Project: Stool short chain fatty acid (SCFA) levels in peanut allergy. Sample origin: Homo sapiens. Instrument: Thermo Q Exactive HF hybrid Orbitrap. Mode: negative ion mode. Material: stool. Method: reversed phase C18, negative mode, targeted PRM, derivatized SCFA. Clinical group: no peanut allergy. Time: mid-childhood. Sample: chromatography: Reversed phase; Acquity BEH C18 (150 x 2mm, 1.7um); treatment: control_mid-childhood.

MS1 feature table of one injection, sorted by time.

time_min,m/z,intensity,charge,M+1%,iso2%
10.39,334.1424,4.9e4,-,-,-
10.41,216.9655,4.9e5,-,-,-
10.41,166.0250,4.9e4,-,-,-
10.42,218.9625,1.5e5,-,-,-
10.42,313.1420,4.8e4,-,-,-
10.42,254.0898,7.0e4,-,-,-
10.42,189.0605,5.5e4,-,-,-
10.43,349.1533,6.5e4,-,-,-
10.45,153.0490,6.7e4,-,-,-
10.45,340.1528,5.5e4,-,-,-
10.45,304.1165,8.7e4,-,-,-
10.45,378.1436,8.0e4,-,-,-
10.45,279.1213,7.1e4,-,-,-
10.45,228.0524,6.6e4,-,-,-
10.45,311.1013,6.4e4,-,-,-
10.45,156.0769,6.4e4,-,-,-
10.45,251.0687,6.3e4,-,-,-
10.45,198.0668,6.3e4,-,-,-
10.45,151.0252,6.0e4,-,-,-
10.45,326.1010,5.6e4,-,-,-
10.45,182.0929,5.5e4,-,-,-
10.45,332.1379,5.5e4,-,-,-
10.45,344.1114,5.3e4,-,-,-
10.45,323.1011,5.2e4,-,-,-
10.45,219.0713,5.0e4,-,-,-
10.46,187.0734,2.0e5,-,-,-
10.46,318.1214,6.2e4,-,-,-
10.46,381.1433,6.1e4,-,-,-
10.46,358.1274,5.6e4,-,-,-
10.47,244.1031,7.5e4,-,-,-
10.47,349.1170,5.8e4,-,-,-
10.47,383.1590,5.7e4,-,-,-
10.47,354.1435,5.5e4,-,-,-
10.48,185.0569,9.7e4,-,-,-
10.48,260.0902,7.5e4,-,-,-
10.48,252.0739,7.5e4,-,-,-
10.48,163.0982,7.0e4,-,-,-
10.48,242.1159,6.8e4,-,-,-
10.48,317.1269,6.6e4,-,-,-
10.48,167.0930,6.4e4,-,-,-
10.48,303.1113,6.2e4,-,-,-
10.48,190.0384,5.8e4,-,-,-
10.48,163.0252,5.5e4,-,-,-
10.48,269.0898,5.0e4,-,-,-
10.49,170.0352,6.2e4,-,-,-
10.49,282.1208,5.9e4,-,-,-
10.49,301.1420,5.3e4,-,-,-
10.50,210.0516,6.3e4,-,-,-
10.52,189.0605,6.7e4,-,-,-
10.52,160.9752,5.8e4,-,-,-
10.52,360.1330,5.3e4,-,-,-
10.53,185.0655,7.1e4,-,-,-
10.53,202.0387,5.4e4,-,-,-
10.54,277.0948,8.2e4,-,-,-
10.54,319.1063,6.1e4,-,-,-
10.54,377.1483,5.1e4,-,-,-
10.56,229.0497,5.7e4,-,-,-
10.56,226.9658,5.6e4,-,-,-
10.56,392.1594,5.2e4,-,-,-
10.56,299.1009,5.0e4,-,-,-
10.57,153.0490,5.7e4,-,-,-
10.57,321.1317,7.8e4,-,-,-
10.57,266.0796,7.8e4,-,-,-
10.57,198.0515,7.5e4,-,-,-
10.57,345.1321,6.9e4,-,-,-
10.57,344.1478,6.6e4,-,-,-
10.57,231.0631,6.5e4,-,-,-
10.57,180.0884,6.1e4,-,-,-
10.57,320.1375,5.8e4,-,-,-
10.57,341.1118,5.8e4,-,-,-
10.57,166.0250,5.8e4,-,-,-
10.57,227.0573,5.6e4,-,-,-
10.57,243.0631,5.2e4,-,-,-
10.57,308.1006,5.2e4,-,-,-
10.57,323.1013,5.1e4,-,-,-
10.58,177.0663,6.5e4,-,-,-
10.58,364.1280,5.9e4,-,-,-
10.58,165.0297,5.8e4,-,-,-
10.58,268.1054,5.3e4,-,-,-
10.58,274.1312,5.3e4,-,-,-
10.59,326.1010,7.5e4,-,-,-
10.59,241.0731,7.4e4,-,-,-
10.59,174.0495,6.6e4,-,-,-
10.59,242.0873,5.9e4,-,-,-
10.59,221.0871,5.5e4,-,-,-
10.59,259.0839,5.2e4,-,-,-
10.59,315.1326,6.2e4,-,-,-
10.59,367.1276,6.1e4,-,-,-
10.59,203.1046,5.0e4,-,-,-
10.62,380.1592,6.3e4,-,-,-
10.62,216.0775,6.2e4,-,-,-
10.62,201.0969,4.9e4,-,-,-
10.62,332.1377,4.9e4,-,-,-
10.63,311.1689,6.0e4,-,-,-
10.66,229.0497,5.9e4,-,-,-
10.66,163.0252,5.2e4,-,-,-
10.67,268.1205,6.0e4,-,-,-
10.67,167.0930,5.5e4,-,-,-
10.67,299.1010,5.4e4,-,-,-
10.67,269.0900,4.8e4,-,-,-
10.68,175.0811,6.7e4,-,-,-
10.69,281.0795,7.2e4,-,-,-
10.69,277.0949,6.8e4,-,-,-
10.69,260.0901,6.7e4,-,-,-
10.69,338.1486,6.0e4,-,-,-
10.69,163.0982,5.7e4,-,-,-
10.70,185.0569,8.6e4,-,-,-
10.70,151.0252,5.8e4,-,-,-
10.70,290.1010,5.7e4,-,-,-
10.71,252.0739,6.2e4,-,-,-
10.71,211.0389,5.7e4,-,-,-
10.72,307.1427,6.2e4,-,-,-
10.72,173.0575,5.4e4,-,-,-
10.73,160.9752,5.7e4,-,-,-
10.74,229.0920,7.8e4,-,-,-
10.74,319.1426,6.0e4,-,-,-
10.74,261.0895,6.0e4,-,-,-
10.74,282.0998,7.5e4,-,-,-
10.74,264.0740,6.1e4,-,-,-
10.75,180.0884,6.4e4,-,-,-
10.75,266.0796,6.4e4,-,-,-
10.75,254.0686,6.2e4,-,-,-
10.75,321.1318,7.0e4,-,-,-
10.75,378.1436,6.9e4,-,-,-
10.75,367.1275,6.7e4,-,-,-
10.75,340.1529,6.1e4,-,-,-
10.75,380.1592,5.9e4,-,-,-
10.75,349.1170,5.6e4,-,-,-
10.75,230.0874,5.4e4,-,-,-
10.75,344.1114,5.2e4,-,-,-
10.75,234.0882,5.1e4,-,-,-
10.76,317.1270,6.2e4,-,-,-
10.76,339.2001,5.5e4,-,-,-
10.76,221.0870,5.4e4,-,-,-
10.77,242.0873,5.4e4,-,-,-
10.78,334.1171,6.8e4,-,-,-
10.78,189.0605,6.6e4,-,-,-
10.78,364.1280,6.3e4,-,-,-
10.80,281.0900,6.6e4,-,-,-
10.80,318.1214,6.1e4,-,-,-
10.80,279.1214,6.1e4,-,-,-
10.80,162.0858,5.3e4,-,-,-
10.80,381.1434,7.1e4,-,-,-
10.80,177.0663,6.9e4,-,-,-
10.80,319.1063,6.7e4,-,-,-
10.80,190.0385,6.5e4,-,-,-
10.80,263.1151,6.4e4,-,-,-
10.80,328.1529,6.2e4,-,-,-
10.80,203.1046,6.2e4,-,-,-
10.80,182.0928,6.1e4,-,-,-
10.80,332.1379,6.1e4,-,-,-
10.80,190.1092,5.8e4,-,-,-
10.80,243.0631,5.3e4,-,-,-
10.81,315.1326,5.3e4,-,-,-
10.82,254.0686,6.3e4,-,-,-
10.82,392.1593,5.2e4,-,-,-
10.83,159.0556,8.2e4,-,-,-
10.83,363.1329,7.6e4,-,-,-
10.83,198.0669,6.5e4,-,-,-
10.83,170.0352,6.3e4,-,-,-
10.83,180.0520,5.9e4,-,-,-
10.83,180.0884,5.7e4,-,-,-
10.83,242.0875,5.4e4,-,-,-
10.84,360.1330,6.7e4,-,-,-
10.84,172.0720,5.3e4,-,-,-
10.87,251.0687,7.5e4,-,-,-
10.87,159.0402,6.8e4,-,-,-
10.87,268.1205,5.3e4,-,-,-
10.88,250.1197,2.2e5,-,-,-
10.88,345.1321,6.0e4,-,-,-
10.88,199.0834,5.3e4,-,-,-
10.89,175.0811,4.9e4,-,-,-
10.91,332.1116,4.9e4,-,-,-
10.92,299.1012,5.5e4,-,-,-
10.93,190.0384,5.1e4,-,-,-
10.93,263.1151,5.0e4,-,-,-
10.93,259.0839,4.9e4,-,-,-
10.96,242.1159,7.0e4,-,-,-
10.96,326.1010,6.2e4,-,-,-
